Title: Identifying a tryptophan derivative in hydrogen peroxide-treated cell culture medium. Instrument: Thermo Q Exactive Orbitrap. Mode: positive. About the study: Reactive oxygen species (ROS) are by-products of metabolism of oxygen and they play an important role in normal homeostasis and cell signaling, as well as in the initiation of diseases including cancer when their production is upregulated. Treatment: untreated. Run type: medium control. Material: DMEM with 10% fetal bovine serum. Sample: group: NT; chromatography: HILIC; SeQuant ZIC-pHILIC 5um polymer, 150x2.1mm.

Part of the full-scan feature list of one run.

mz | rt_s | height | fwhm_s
212.1497 | 607 | 1.2e5 | 20
320.0733 | 607 | 5.4e4 | 9
148.0602 | 607 | 4.4e4 | 28
326.0812 | 607 | 4.2e4 | 10
278.0959 | 607 | 3.5e4 | 9
130.0498 | 607 | 3.5e4 | 24
264.1069 | 608 | 3.0e5 | 12
234.0966 | 608 | 9.5e4 | 9
212.0403 | 608 | 6.8e4 | 9
133.0625 | 608 | 3.6e4 | 9
287.1277 | 609 | 4.0e5 | 10
256.1140 | 609 | 3.2e5 | 9
162.0759 | 609 | 2.2e5 | 11
386.0910 | 609 | 1.1e5 | 10
235.0935 | 609 | 9.9e4 | 9
90.0555 | 609 | 8.3e4 | 14
237.1130 | 609 | 7.9e4 | 14
246.0964 | 609 | 6.4e4 | 11
101.0172 | 609 | 5.8e4 | 11
200.1122 | 609 | 4.9e4 | 13
85.0290 | 609 | 4.6e4 | 13
183.0860 | 611 | 4.1e5 | 10
233.1061 | 611 | 3.4e5 | 14
120.0657 | 611 | 2.2e5 | 11
381.1080 | 611 | 1.3e5 | 10
304.0857 | 611 | 1.2e5 | 10
380.1110 | 611 | 8.1e4 | 10
284.1327 | 611 | 7.8e4 | 16
165.0756 | 611 | 6.0e4 | 11
129.0547 | 611 | 5.8e4 | 10
287.0588 | 611 | 4.1e4 | 10
111.0444 | 611 | 3.3e4 | 10
199.1800 | 612 | 4.0e5 | 26
391.9595 | 612 | 3.5e4 | 17
147.0650 | 612 | 3.4e4 | 11
177.0876 | 614 | 1.7e5 | 12
247.1393 | 614 | 6.0e4 | 13
252.1433 | 615 | 1.0e5 | 13
274.0912 | 615 | 1.0e5 | 13
291.1306 | 615 | 7.5e4 | 11
313.9821 | 615 | 7.0e4 | 20
290.1337 | 615 | 5.7e4 | 11
169.1333 | 617 | 2.1e5 | 17
310.1123 | 618 | 3.2e5 | 12
292.1017 | 618 | 7.0e4 | 15
174.0871 | 619 | 1.2e5 | 14
183.0982 | 621 | 1.8e5 | 15
211.1436 | 624 | 1.1e5 | 13
332.1457 | 624 | 9.7e4 | 12
212.0397 | 624 | 6.9e4 | 9
156.9837 | 625 | 1.0e5 | 50
200.0070 | 625 | 5.0e4 | 28
124.9996 | 627 | 1.8e5 | 6
266.1224 | 627 | 9.5e4 | 9
518.0367 | 627 | 5.1e4 | 11
301.0735 | 627 | 4.9e4 | 7
321.0871 | 627 | 3.6e4 | 8
194.0092 | 627 | 3.5e4 | 22
143.0637 | 627 | 3.5e4 | 8
302.0699 | 628 | 1.7e5 | 14
363.5516 | 628 | 4.1e4 | 6
447.0505 | 630 | 7.1e4 | 16
158.9808 | 630 | 4.1e4 | 27
98.9844 | 631 | 2.2e5 | 7
873.0717 | 631 | 1.7e5 | 19
395.0463 | 631 | 1.6e5 | 26
285.1089 | 631 | 1.3e5 | 21
97.0288 | 631 | 1.2e5 | 11
418.5523 | 631 | 1.2e5 | 19
660.0618 | 631 | 1.2e5 | 24
876.0673 | 631 | 1.0e5 | 22
389.0551 | 631 | 9.4e4 | 25
495.0613 | 631 | 9.4e4 | 19
656.0685 | 631 | 5.6e4 | 14
716.0590 | 633 | 4.3e5 | 21
721.0532 | 633 | 3.7e5 | 22
339.0475 | 633 | 2.9e5 | 21
499.0554 | 633 | 2.8e5 | 22
501.0522 | 633 | 2.7e5 | 21
194.1283 | 633 | 1.7e5 | 13
198.0100 | 633 | 1.6e5 | 44
605.0613 | 633 | 1.6e5 | 21
450.0465 | 633 | 1.4e5 | 21
419.5505 | 633 | 1.2e5 | 16
258.3995 | 633 | 1.1e5 | 9
871.0746 | 633 | 1.0e5 | 17
658.0648 | 633 | 9.3e4 | 22
557.0506 | 633 | 8.9e4 | 19
716.0227 | 633 | 8.8e4 | 7
718.0198 | 633 | 8.1e4 | 25
209.9865 | 633 | 4.2e4 | 31
257.6078 | 635 | 2.0e5 | 13
258.6096 | 635 | 1.8e5 | 16
872.0734 | 635 | 1.5e5 | 21
256.9637 | 635 | 1.4e5 | 13
104.0877 | 635 | 9.3e4 | 13
420.5487 | 635 | 7.7e4 | 9
505.0469 | 635 | 5.4e4 | 11
285.0459 | 637 | 4.3e5 | 28
212.1752 | 637 | 4.0e5 | 24
258.4091 | 637 | 2.4e5 | 15
258.3378 | 637 | 2.2e5 | 15
258.0467 | 637 | 1.9e5 | 10
607.0586 | 637 | 1.5e5 | 22
258.1728 | 637 | 1.4e5 | 13
312.5460 | 637 | 1.3e5 | 21
258.0574 | 637 | 1.2e5 | 18
364.0792 | 637 | 1.1e5 | 22
549.0632 | 637 | 9.3e4 | 22
230.0463 | 637 | 8.5e4 | 10
904.7891 | 637 | 8.4e4 | 16
88.3561 | 637 | 4.9e4 | 19
551.0600 | 638 | 4.7e5 | 22
283.1094 | 638 | 4.2e5 | 19
555.0542 | 638 | 3.6e5 | 21
98.9846 | 638 | 3.1e5 | 10
550.0610 | 638 | 3.0e5 | 21
287.0429 | 638 | 2.8e5 | 26
283.0490 | 638 | 2.5e5 | 24
256.9642 | 638 | 2.1e5 | 8
256.9724 | 638 | 1.8e5 | 16
166.0262 | 638 | 1.7e5 | 15
259.2531 | 638 | 1.7e5 | 19
874.0703 | 638 | 1.6e5 | 21
88.0641 | 638 | 1.6e5 | 35
71.0377 | 638 | 1.5e5 | 21
363.0812 | 638 | 1.4e5 | 13
240.0991 | 638 | 1.3e5 | 11
526.1961 | 638 | 1.3e5 | 8
417.5533 | 638 | 1.2e5 | 11
232.0435 | 638 | 1.2e5 | 13
877.0650 | 638 | 1.1e5 | 15
337.0502 | 638 | 1.1e5 | 21
904.7745 | 638 | 1.1e5 | 21
144.0653 | 638 | 1.0e5 | 21
609.0556 | 638 | 1.0e5 | 13
310.5487 | 638 | 9.9e4 | 13
461.6203 | 638 | 9.8e4 | 26
313.5446 | 638 | 7.9e4 | 22
117.0677 | 638 | 6.7e4 | 11
366.5476 | 638 | 6.6e4 | 19
603.0651 | 638 | 5.7e4 | 13
71.0733 | 638 | 4.5e4 | 10
342.0432 | 640 | 4.0e5 | 27
397.6451 | 640 | 3.8e5 | 8
448.0495 | 640 | 3.4e5 | 22
393.0493 | 640 | 3.1e5 | 24
497.0583 | 640 | 2.7e5 | 19
537.1934 | 640 | 2.7e5 | 10
252.1076 | 640 | 2.3e5 | 15
257.8076 | 640 | 2.1e5 | 19
875.0682 | 640 | 2.0e5 | 13
445.0533 | 640 | 1.6e5 | 6
316.0552 | 640 | 1.5e5 | 13
503.0492 | 640 | 1.4e5 | 8
523.1970 | 640 | 1.4e5 | 10
311.5473 | 640 | 1.4e5 | 24
819.0706 | 640 | 1.4e5 | 11
341.0443 | 640 | 1.3e5 | 21
365.5490 | 640 | 1.2e5 | 17
186.9383 | 640 | 8.5e4 | 21
105.0905 | 640 | 7.9e4 | 34
258.4007 | 640 | 7.9e4 | 14
115.4050 | 640 | 7.5e4 | 15
133.8413 | 640 | 6.4e4 | 22
90.0611 | 640 | 5.0e4 | 31
120.0408 | 641 | 3.8e5 | 9
391.0519 | 641 | 3.5e5 | 22
259.2618 | 641 | 2.2e5 | 19
305.0836 | 641 | 2.1e5 | 13
296.0649 | 641 | 1.9e5 | 8
257.8096 | 641 | 1.9e5 | 19
258.4113 | 641 | 1.9e5 | 14
442.0579 | 641 | 1.8e5 | 22
206.0474 | 641 | 1.5e5 | 21
257.8190 | 641 | 1.2e5 | 15
628.3224 | 641 | 1.0e5 | 21
140.0105 | 641 | 1.0e5 | 18
344.0400 | 641 | 9.8e4 | 27
353.4296 | 641 | 9.6e4 | 22
224.2116 | 641 | 8.8e4 | 47
166.0621 | 641 | 8.6e4 | 11
573.1576 | 641 | 8.3e4 | 10
186.9358 | 641 | 8.2e4 | 21
157.0780 | 641 | 6.8e4 | 11
100.5295 | 641 | 5.0e4 | 26
100.5642 | 643 | 2.8e5 | 7
182.1899 | 643 | 2.4e5 | 25
309.1281 | 643 | 2.1e5 | 11
86.0605 | 643 | 1.7e5 | 11
439.0636 | 643 | 1.6e5 | 16
109.7137 | 643 | 1.5e5 | 7
337.0850 | 643 | 1.5e5 | 14
292.1145 | 643 | 1.3e5 | 11
445.1618 | 643 | 1.2e5 | 22
279.2518 | 643 | 1.2e5 | 18
723.0496 | 643 | 1.0e5 | 25
226.1933 | 643 | 8.6e4 | 19
100.5304 | 643 | 8.2e4 | 14
78.2676 | 643 | 6.4e4 | 19
88.3569 | 643 | 6.4e4 | 14
114.0551 | 643 | 5.7e4 | 17
664.1148 | 645 | 4.6e5 | 12
161.0916 | 645 | 3.6e5 | 11
102.0364 | 645 | 3.3e5 | 9
257.8854 | 645 | 2.8e5 | 8
98.0604 | 645 | 2.3e5 | 13
414.0633 | 645 | 1.6e5 | 10
72.0814 | 645 | 1.6e5 | 30
97.0764 | 645 | 1.5e5 | 17
208.0606 | 645 | 1.4e5 | 8
318.0759 | 645 | 1.2e5 | 6
461.6269 | 645 | 1.1e5 | 16
143.0812 | 645 | 1.1e5 | 8
166.0860 | 645 | 1.1e5 | 48
399.1362 | 645 | 1.0e5 | 8
133.0459 | 645 | 9.8e4 | 8
295.0598 | 645 | 8.4e4 | 9
405.2082 | 645 | 8.1e4 | 8
136.0616 | 645 | 7.3e4 | 14
550.1310 | 645 | 6.9e4 | 11
150.1273 | 645 | 6.4e4 | 7
200.0070 | 645 | 6.1e4 | 9
131.6570 | 645 | 5.7e4 | 9
69.8125 | 645 | 4.7e4 | 21
327.1396 | 646 | 3.6e5 | 11
263.1454 | 646 | 2.0e5 | 8
288.0861 | 646 | 1.0e5 | 9
115.0867 | 646 | 6.6e4 | 11
686.0960 | 646 | 6.5e4 | 8
166.0529 | 646 | 6.5e4 | 21
78.0677 | 648 | 4.5e5 | 11
121.0626 | 648 | 4.1e5 | 11
180.0860 | 648 | 2.5e5 | 30
248.0341 | 648 | 2.3e5 | 8
124.0727 | 648 | 2.3e5 | 9
198.0422 | 648 | 2.2e5 | 11
305.0686 | 648 | 1.3e5 | 11
308.1135 | 648 | 1.2e5 | 4
118.1228 | 648 | 1.1e5 | 11
402.1319 | 648 | 1.0e5 | 8
300.1277 | 648 | 9.9e4 | 9
418.1092 | 648 | 9.5e4 | 8
239.1231 | 648 | 8.4e4 | 6
396.1279 | 649 | 2.5e5 | 9
380.1500 | 649 | 2.3e5 | 8
391.1003 | 649 | 1.5e5 | 8
343.1635 | 649 | 1.4e5 | 13
186.0755 | 649 | 1.3e5 | 13
230.0780 | 649 | 1.2e5 | 8
600.2817 | 649 | 9.7e4 | 12
217.1287 | 649 | 7.3e4 | 12
162.0754 | 649 | 5.3e4 | 14
335.0934 | 649 | 5.2e4 | 8
234.0762 | 651 | 3.8e5 | 24
84.0579 | 651 | 3.4e5 | 8
272.0790 | 651 | 2.3e5 | 11
307.0251 | 651 | 1.6e5 | 18
322.1096 | 651 | 1.3e5 | 6
385.0024 | 651 | 7.6e4 | 17
310.2577 | 651 | 7.3e4 | 14
299.0517 | 651 | 4.7e4 | 8
91.0681 | 652 | 3.6e5 | 5
129.0660 | 652 | 3.2e5 | 11
230.0949 | 652 | 2.8e5 | 16
212.1501 | 652 | 1.3e5 | 15
457.1327 | 652 | 7.6e4 | 6
90.0707 | 654 | 3.5e5 | 10
130.0357 | 654 | 9.6e4 | 13
117.0678 | 654 | 5.6e4 | 14
141.0506 | 654 | 4.1e4 | 9
149.0230 | 655 | 3.3e5 | 11
203.2223 | 655 | 2.6e5 | 35
378.1147 | 655 | 1.4e5 | 12
110.0508 | 655 | 1.3e5 | 15
212.0382 | 655 | 1.2e5 | 35
131.0815 | 655 | 1.1e5 | 14
219.0259 | 655 | 7.7e4 | 18
234.0534 | 655 | 6.5e4 | 16
387.1511 | 655 | 5.6e4 | 15
84.0643 | 655 | 5.4e4 | 9
270.1172 | 655 | 4.9e4 | 12
169.0290 | 655 | 4.3e4 | 9
174.0868 | 655 | 3.6e4 | 11
97.9918 | 657 | 2.4e5 | 21
261.0701 | 657 | 1.6e5 | 16
110.0922 | 657 | 1.3e5 | 16
214.0984 | 657 | 7.4e4 | 14
276.0470 | 657 | 7.0e4 | 16
167.0335 | 657 | 6.8e4 | 7
241.0950 | 657 | 6.5e4 | 12
80.9484 | 657 | 6.1e4 | 11
282.0549 | 657 | 5.5e4 | 7
209.0772 | 657 | 4.1e4 | 9
168.0321 | 657 | 4.0e4 | 7
118.0501 | 657 | 3.8e4 | 13
221.0779 | 657 | 3.4e4 | 14
93.0452 | 658 | 3.1e5 | 13
383.1148 | 658 | 2.9e5 | 13
244.0783 | 658 | 1.6e5 | 19
111.0555 | 658 | 1.5e5 | 14
94.0456 | 658 | 1.1e5 | 14
167.0917 | 658 | 1.1e5 | 13
200.0659 | 658 | 8.7e4 | 18
100.0559 | 658 | 7.9e4 | 14
139.0499 | 658 | 7.3e4 | 16
200.0400 | 658 | 7.1e4 | 12
271.1144 | 658 | 6.1e4 | 11
263.0769 | 658 | 4.9e4 | 12
194.0320 | 658 | 4.9e4 | 13
160.0965 | 658 | 4.6e4 | 9
124.0409 | 658 | 3.9e4 | 13
209.0512 | 658 | 3.9e4 | 6
166.0642 | 658 | 3.8e4 | 10
290.0835 | 660 | 3.8e5 | 10
104.0709 | 660 | 3.8e5 | 19
239.0882 | 660 | 2.2e5 | 13
89.0684 | 660 | 2.1e5 | 13
233.0759 | 660 | 1.8e5 | 10
220.0807 | 660 | 1.6e5 | 15
291.6389 | 660 | 1.5e5 | 26
112.0871 | 660 | 1.1e5 | 16
291.0807 | 660 | 1.1e5 | 13
117.0760 | 660 | 1.1e5 | 18
239.1380 | 660 | 1.0e5 | 35
117.0823 | 660 | 8.6e4 | 12
281.0288 | 660 | 7.5e4 | 15
249.0531 | 660 | 7.4e4 | 12
111.0684 | 660 | 6.8e4 | 18
100.1125 | 660 | 6.0e4 | 27
82.0529 | 660 | 4.8e4 | 12
202.0704 | 660 | 4.7e4 | 12
221.1166 | 660 | 4.6e4 | 13
435.0564 | 660 | 4.4e4 | 6
148.0399 | 661 | 4.4e5 | 6
269.0986 | 661 | 2.4e5 | 12
272.1086 | 661 | 9.1e4 | 10
294.1535 | 661 | 8.2e4 | 35
181.0279 | 661 | 5.7e4 | 10
135.0417 | 661 | 5.4e4 | 9
200.0223 | 661 | 5.3e4 | 7
156.1469 | 661 | 4.9e4 | 13
292.0739 | 661 | 4.7e4 | 12
294.0906 | 661 | 4.3e4 | 9
165.1268 | 663 | 3.6e5 | 12
155.9699 | 663 | 2.0e5 | 6
156.1821 | 663 | 1.4e5 | 16
234.0729 | 663 | 1.3e5 | 10
191.0675 | 663 | 1.2e5 | 10
110.0929 | 663 | 1.1e5 | 12
190.0704 | 663 | 1.1e5 | 8
164.9719 | 663 | 9.9e4 | 6
212.1519 | 663 | 7.7e4 | 17
165.1255 | 664 | 3.7e5 | 19
165.0499 | 664 | 3.4e5 | 13
190.1068 | 664 | 6.0e4 | 17
353.0506 | 664 | 5.6e4 | 7
180.0439 | 664 | 5.4e4 | 16
412.1116 | 664 | 3.9e4 | 8
146.9803 | 665 | 4.3e5 | 18
103.0506 | 665 | 2.2e5 | 12
192.0366 | 665 | 2.2e5 | 10
170.0148 | 665 | 8.6e4 | 9
347.0429 | 665 | 7.7e4 | 13
179.0480 | 665 | 7.4e4 | 14
346.0457 | 665 | 6.8e4 | 7
170.0953 | 665 | 6.4e4 | 10
92.0170 | 665 | 5.2e4 | 7
350.1052 | 665 | 5.1e4 | 4
153.0284 | 667 | 2.4e5 | 13
332.0662 | 667 | 9.5e4 | 14
297.1296 | 667 | 9.1e4 | 10
100.0761 | 667 | 5.5e4 | 22
99.0557 | 667 | 4.2e4 | 16
148.2904 | 668 | 1.6e5 | 16
147.1086 | 668 | 1.4e5 | 12
169.0577 | 668 | 1.4e5 | 9
313.1065 | 668 | 1.4e5 | 10
448.2162 | 668 | 1.1e5 | 29
480.1511 | 668 | 9.9e4 | 8
102.0869 | 668 | 7.4e4 | 8
135.0949 | 668 | 5.9e4 | 11
276.1432 | 668 | 4.8e4 | 19
359.1598 | 670 | 4.6e5 | 14
151.0896 | 670 | 3.9e5 | 14
226.0500 | 670 | 2.1e5 | 12
362.1796 | 670 | 2.0e5 | 49
130.9929 | 670 | 1.7e5 | 12
211.0688 | 670 | 1.6e5 | 13
130.1305 | 670 | 1.4e5 | 13
333.0853 | 670 | 1.2e5 | 8
214.0443 | 670 | 8.2e4 | 11
148.5702 | 670 | 8.1e4 | 11
112.0231 | 670 | 7.2e4 | 9
82.0656 | 670 | 6.2e4 | 11
108.0575 | 670 | 5.8e4 | 10
130.6354 | 670 | 5.4e4 | 9
86.0486 | 670 | 4.7e4 | 10
134.0631 | 672 | 2.3e5 | 14
152.0585 | 672 | 2.1e5 | 10
